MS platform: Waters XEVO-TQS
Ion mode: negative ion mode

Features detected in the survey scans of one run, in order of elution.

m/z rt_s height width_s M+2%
123.499 326 2.4e6 18 -
276.992 326 2.2e6 18 -
376.685 326 2.2e6 12 -
297.994 326 1.8e6 14 -
203.866 328 7.0e6 33 -
206.171 328 5.8e6 59 -
205.339 328 5.4e6 39 -
223.461 328 4.4e6 43 -
224.229 328 3.7e6 27 -
234.218 328 3.5e6 12 -
225.446 328 3.4e6 31 -
208.028 328 3.1e6 29 -
159.617 330 4.0e6 16 -
221.604 330 3.6e6 45 -
159.873 330 3.2e6 20 -
762.290 330 3.0e6 33 -
123.755 330 2.9e6 31 -
207.580 330 2.3e6 33 -
236.459 330 1.9e6 8 -
291.015 332 1.0e7 12 -
291.335 332 9.0e6 10 -
291.271 332 8.6e6 8 -
291.399 332 8.2e6 12 -
290.759 332 8.2e6 8 -
291.207 332 8.1e6 10 -
290.887 332 7.9e6 8 -
291.143 332 7.7e6 14 -
290.951 332 7.1e6 12 -
290.695 332 6.1e6 10 -
291.591 332 5.4e6 10 -
223.909 332 4.8e6 65 -
280.898 332 4.6e6 18 -
124.011 332 4.4e6 31 -
281.154 332 4.4e6 12 -
204.186 332 4.2e6 57 -
160.193 332 3.8e6 14 -
189.842 332 3.6e6 27 -
161.794 332 3.6e6 33 -
292.680 332 3.5e6 14 -
290.630 332 3.4e6 8 -
